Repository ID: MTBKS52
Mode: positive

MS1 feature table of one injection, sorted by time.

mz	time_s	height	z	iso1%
110.019	949	1.7e1	-	-
613.543	949	1.4e1	-	-
493.454	949	9.1e0	-	-
591.577	950	2.8e1	-	-
562.532	950	4.5e1	-	-
520.489	950	2.3e1	-	-
523.501	950	2.1e1	-	-
629.602	950	2.0e1	-	-
103.964	950	1.8e1	-	-
700.668	950	1.8e1	-	-
149.028	950	1.3e1	-	-
534.512	951	3.4e1	-	-
663.659	951	2.5e1	-	-
616.594	951	4.2e1	-	-
141.002	951	4.2e1	-	-
567.568	951	3.8e1	-	-
579.568	951	3.6e1	-	-
630.596	951	3.3e1	-	-
688.656	951	2.7e1	-	-
100.012	951	2.2e1	-	-
606.601	952	5.5e1	-	-
582.598	952	4.9e1	-	-
632.613	952	4.7e1	-	-
576.545	952	4.6e1	-	-
607.594	952	2.8e1	-	-
532.485	952	2.7e1	-	-
507.286	952	2.0e1	-	-
101.013	952	1.6e1	-	-
604.588	952	4.9e1	-	-
526.542	952	3.3e1	-	-
715.210	952	1.9e1	-	-
734.691	952	1.5e1	-	-
634.626	953	4.7e1	-	-
380.220	953	2.0e1	-	-
596.614	953	3.8e1	-	-
575.533	953	2.9e1	-	-
284.911	953	2.2e1	-	-
497.485	953	1.7e1	-	-
568.594	954	5.5e1	-	-
548.517	954	4.1e1	-	-
587.541	954	2.1e1	-	-
653.674	954	1.6e1	-	-
648.634	954	4.4e1	-	-
406.336	954	4.1e1	-	-
534.498	954	3.8e1	-	-
593.591	954	3.7e1	-	-
101.509	954	1.3e1	-	-
602.563	955	4.7e1	1	60
642.589	955	2.9e1	-	-
567.577	955	2.9e1	-	-
496.479	955	2.5e1	-	-
186.988	955	2.3e1	-	-
617.576	955	2.3e1	-	-
927.245	955	2.2e1	-	-
103.959	955	2.1e1	-	-
518.471	955	1.9e1	-	-
143.965	955	5.5e1	-	-
645.612	955	2.1e1	-	-
616.584	956	3.5e1	-	-
508.486	956	2.2e1	-	-
539.552	956	2.1e1	-	-
537.505	956	2.1e1	-	-
613.547	956	1.9e1	-	-
671.619	956	1.7e1	-	-
142.991	956	1.6e1	-	-
636.639	956	4.7e1	-	-
660.643	956	3.7e1	-	-
633.610	956	2.9e1	-	-
702.677	956	2.3e1	-	-
494.464	956	2.1e1	-	-
573.516	956	1.1e1	-	-
540.555	957	3.8e1	-	-
678.678	957	3.0e1	-	-
539.535	957	2.3e1	-	-
683.628	957	1.9e1	-	-
453.799	957	1.2e1	-	-
553.554	957	3.0e1	-	-
569.591	957	2.6e1	-	-
115.966	957	1.2e1	-	-
114.016	957	1.0e1	-	-
591.572	958	3.2e1	-	-
666.682	958	2.7e1	-	-
637.647	958	2.7e1	-	-
549.520	958	2.3e1	-	-
520.494	958	3.5e1	-	-
676.674	958	3.3e1	-	-
546.507	958	2.5e1	-	-
182.193	958	1.6e1	-	-
102.091	958	1.2e1	-	-
593.594	959	4.6e1	-	-
576.552	959	4.5e1	-	-
588.547	959	4.1e1	1	58
533.485	959	1.8e1	-	-
505.451	959	9.4e0	-	-
608.613	959	5.4e1	-	-
562.544	959	4.7e1	-	-
141.000	959	3.1e1	-	-
193.162	959	2.4e1	-	-
673.640	959	2.3e1	-	-
509.483	959	2.2e1	-	-
643.605	959	1.9e1	-	-
684.643	959	1.8e1	-	-
165.998	959	1.7e1	-	-
554.560	960	5.2e1	-	-
658.631	960	2.9e1	-	-
600.546	960	2.8e1	-	-
273.168	960	1.8e1	-	-
101.010	960	1.4e1	-	-
519.466	960	1.3e1	-	-
497.490	960	1.1e1	-	-
661.645	960	3.7e1	-	-
553.548	960	2.8e1	-	-
112.523	960	2.3e1	-	-
532.484	960	1.9e1	-	-
115.971	960	8.7e0	-	-
332.296	961	4.9e1	-	-
632.620	961	4.5e1	-	-
102.131	961	2.3e1	-	-
145.962	961	2.1e1	-	-
527.532	961	1.5e1	-	-
275.277	961	5.6e1	-	-
610.628	961	3.4e1	-	-
256.152	961	2.9e1	-	-
570.591	961	2.1e1	-	-
410.242	961	2.1e1	-	-
313.904	961	1.3e1	-	-
135.120	961	9.1e0	-	-
550.535	962	4.8e1	-	-
633.610	962	3.6e1	-	-
677.656	962	2.4e1	-	-
692.693	962	2.0e1	-	-
720.733	962	1.6e1	-	-
101.511	962	1.0e1	-	-
721.755	962	1.0e1	-	-
536.519	962	3.9e1	1	53
630.597	962	3.9e1	-	-
660.637	962	3.5e1	-	-
551.528	962	3.3e1	-	-
565.564	962	3.0e1	-	-
676.667	962	3.0e1	-	-
639.663	962	2.1e1	-	-
646.632	963	4.9e1	-	-
642.600	963	3.1e1	-	-
635.633	963	2.9e1	-	-
690.688	963	2.7e1	-	-
688.667	963	2.5e1	-	-
136.027	963	1.4e1	-	-
648.645	963	4.4e1	-	-
243.890	963	4.2e1	-	-
427.342	963	3.3e1	-	-
141.961	963	3.0e1	-	-
577.533	963	2.8e1	-	-
568.573	964	5.5e1	-	-
143.965	964	4.9e1	-	-
574.537	964	3.7e1	-	-
593.579	964	3.7e1	-	-
273.181	964	2.2e1	-	-
284.922	964	1.7e1	-	-
487.375	964	1.1e1	-	-
399.306	964	1.0e1	-	-
636.645	965	5.5e1	-	-
582.594	965	5.2e1	-	-
576.559	965	4.6e1	-	-
146.986	965	3.5e1	-	-
616.574	965	3.5e1	-	-
534.509	965	3.3e1	-	-
498.502	965	2.3e1	-	-
561.509	965	1.9e1	-	-
679.670	965	1.9e1	-	-
493.454	965	9.1e0	-	-
383.322	965	3.5e1	-	-
637.639	965	3.0e1	-	-
645.606	965	2.8e1	-	-
700.659	965	2.1e1	-	-
521.488	965	1.8e1	-	-
713.692	965	1.3e1	-	-
716.689	966	2.2e1	-	-
611.623	966	2.2e1	-	-
102.080	966	1.6e1	-	-
558.506	966	1.4e1	-	-
503.438	966	1.2e1	-	-
609.609	966	3.5e1	-	-
614.557	966	3.4e1	-	-
539.544	966	1.9e1	-	-
730.712	966	1.9e1	-	-
696.660	966	1.8e1	-	-
100.013	966	1.4e1	-	-
171.156	966	1.3e1	-	-
662.657	967	4.5e1	-	-
579.569	967	4.4e1	-	-
642.588	967	2.8e1	-	-
546.500	967	2.7e1	-	-
508.494	967	2.6e1	-	-
643.592	967	2.2e1	-	-
509.481	967	1.4e1	-	-
635.625	967	3.6e1	-	-
664.673	967	3.6e1	-	-
528.549	967	2.0e1	-	-
697.645	967	1.8e1	-	-
101.013	967	1.0e1	-	-
590.564	968	5.6e1	1	58
618.604	968	5.4e1	-	-
568.583	968	5.1e1	-	-
554.568	968	4.5e1	-	-
524.523	968	4.3e1	-	-
537.517	968	2.4e1	-	-
511.505	968	1.6e1	-	-
608.616	968	5.7e1	-	-
588.554	968	3.5e1	-	-
587.520	968	1.8e1	-	-
284.917	968	1.8e1	-	-
606.606	969	5.6e1	-	-
536.504	969	3.7e1	-	-
563.543	969	3.5e1	-	-
672.642	969	3.0e1	-	-
570.597	969	2.4e1	-	-
535.493	969	1.8e1	-	-
717.681	969	1.7e1	-	-
184.990	969	3.5e1	-	-
182.193	969	2.9e1	-	-
541.544	969	2.2e1	-	-
149.029	969	1.7e1	-	-
245.886	969	1.5e1	-	-
492.448	969	1.2e1	-	-
566.571	970	5.7e1	-	-
624.653	970	3.5e1	-	-
676.678	970	3.3e1	-	-
618.592	970	4.5e1	-	-
638.657	970	3.6e1	-	-
240.240	970	3.6e1	-	-
602.558	970	3.1e1	-	-
600.553	970	2.6e1	-	-
598.630	970	2.0e1	-	-
238.223	970	1.9e1	-	-
142.991	970	1.7e1	-	-
714.697	970	1.6e1	-	-
105.963	970	1.1e1	-	-
754.744	970	1.0e1	-	-
113.964	970	9.1e0	-	-
524.515	971	4.6e1	-	-
632.608	971	4.4e1	-	-
596.610	971	4.1e1	-	-
674.657	971	3.4e1	-	-
628.588	971	2.6e1	-	-
522.504	971	2.6e1	-	-
612.630	971	2.5e1	-	-
184.175	971	2.5e1	-	-
732.710	971	1.8e1	-	-
556.587	971	2.2e1	-	-
519.471	971	1.0e1	-	-
607.593	972	4.6e1	-	-
595.607	972	3.7e1	-	-
548.513	972	3.0e1	-	-
623.635	972	2.7e1	-	-
583.592	972	2.3e1	-	-
706.707	972	2.0e1	-	-
470.472	972	1.4e1	-	-
698.648	972	1.0e1	-	-
620.609	972	4.9e1	-	-
636.639	972	4.7e1	-	-
555.570	972	2.0e1	-	-
687.657	972	1.6e1	-	-
684.635	972	1.6e1	-	-
526.528	973	3.2e1	-	-
715.688	973	1.4e1	-	-
545.471	973	1.2e1	-	-
536.521	973	4.2e1	-	-
581.588	973	3.3e1	-	-
522.510	973	2.9e1	-	-
539.539	973	2.7e1	-	-
570.490	973	2.0e1	-	-
480.447	973	1.0e1	-	-
171.155	973	9.1e0	-	-
634.614	974	5.1e1	-	-
565.555	974	3.9e1	-	-
663.650	974	3.0e1	-	-
718.735	974	1.5e1	-	-
186.988	974	1.3e1	-	-
670.604	974	2.5e1	-	-
145.964	974	1.4e1	-	-
103.960	975	3.3e1	-	-
143.963	975	3.1e1	-	-
708.716	975	1.6e1	-	-
618.599	975	4.9e1	-	-
562.531	975	4.3e1	-	-
619.595	975	3.7e1	-	-
567.565	975	3.2e1	-	-
637.642	975	3.1e1	-	-
561.510	975	2.6e1	-	-
659.610	975	2.4e1	-	-
549.506	975	2.1e1	-	-
215.135	975	1.7e1	-	-
594.594	976	5.6e1	-	-
622.634	976	4.6e1	-	-
554.563	976	4.1e1	-	-
560.525	976	3.2e1	-	-
675.643	976	2.8e1	-	-
672.653	976	2.6e1	-	-
273.179	976	2.5e1	-	-
546.502	976	2.4e1	-	-
589.538	976	2.4e1	-	-
518.468	976	2.2e1	-	-
704.704	976	2.0e1	-	-
606.589	976	5.8e1	-	-
564.542	976	4.6e1	-	-
621.612	976	3.8e1	-	-
630.595	976	3.3e1	-	-
184.987	976	3.1e1	-	-
649.638	976	3.0e1	-	-
631.598	976	2.6e1	-	-
140.999	976	2.0e1	-	-
105.955	976	1.1e1	-	-
555.471	976	1.0e1	-	-
660.643	977	3.7e1	-	-
600.545	977	2.3e1	-	-
339.347	977	1.8e1	-	-
102.091	977	1.5e1	-	-
607.602	977	3.5e1	-	-
574.528	977	2.9e1	-	-
628.575	977	2.7e1	-	-
250.183	977	2.3e1	-	-
734.735	977	2.1e1	-	-
149.030	977	9.1e0	-	-
662.666	978	3.8e1	-	-
588.551	978	3.5e1	-	-
567.576	978	3.1e1	-	-
679.671	978	2.9e1	-	-
573.514	978	1.8e1	-	-
504.444	978	1.4e1	-	-
142.995	978	1.0e1	-	-
552.550	978	4.7e1	-	-
562.538	978	4.1e1	-	-
593.574	978	3.8e1	-	-
676.667	978	3.3e1	-	-
560.510	978	2.5e1	-	-
702.694	978	2.4e1	-	-
613.548	978	2.2e1	-	-
498.504	978	2.1e1	-	-
578.568	979	5.4e1	-	-
629.575	979	2.4e1	-	-
666.682	979	2.3e1	-	-
742.704	979	1.3e1	-	-
610.634	979	3.5e1	-	-
617.592	979	2.8e1	-	-
534.515	979	2.2e1	-	-
453.795	979	1.3e1	-	-
147.938	979	9.9e0	-	-
620.613	980	5.1e1	-	-
524.510	980	4.2e1	-	-
690.692	980	3.5e1	-	-
553.544	980	3.1e1	-	-
534.504	980	2.8e1	-	-
545.476	980	1.3e1	-	-
566.564	980	5.4e1	-	-
590.563	980	5.2e1	-	-
540.550	980	4.1e1	-	-
638.637	980	3.8e1	-	-
184.993	980	3.5e1	-	-
522.496	980	3.3e1	-	-
658.650	980	2.1e1	-	-
648.637	981	4.9e1	-	-
662.659	981	4.6e1	-	-
630.600	981	3.3e1	-	-
678.670	981	3.3e1	-	-
603.564	981	2.5e1	-	-
522.513	981	2.3e1	-	-
546.502	981	2.3e1	-	-
626.579	981	1.6e1	-	-
217.112	981	1.3e1	-	-
470.472	981	9.1e0	-	-
596.610	981	4.1e1	-	-
538.533	981	3.9e1	-	-
589.550	981	2.3e1	-	-
528.560	981	1.2e1	-	-
618.589	982	4.2e1	-	-
645.610	982	2.7e1	-	-
672.647	982	2.4e1	-	-
657.595	982	2.3e1	-	-
618.601	982	4.4e1	-	-
616.573	982	4.3e1	-	-
170.102	982	2.1e1	-	-
715.192	982	1.6e1	-	-
683.630	982	1.4e1	-	-
606.597	983	5.4e1	-	-
610.613	983	4.2e1	-	-
554.556	983	4.1e1	-	-
612.177	983	3.2e1	-	-
644.629	983	2.6e1	-	-
102.090	983	1.7e1	-	-
730.711	983	1.5e1	-	-
550.525	983	5.7e1	-	-
578.560	983	5.0e1	-	-
576.547	983	4.9e1	-	-
146.988	983	4.7e1	-	-
577.550	983	3.3e1	-	-
540.539	983	3.2e1	-	-
642.601	983	2.7e1	-	-
533.483	983	1.8e1	-	-
149.028	983	1.6e1	-	-
653.586	983	1.5e1	-	-
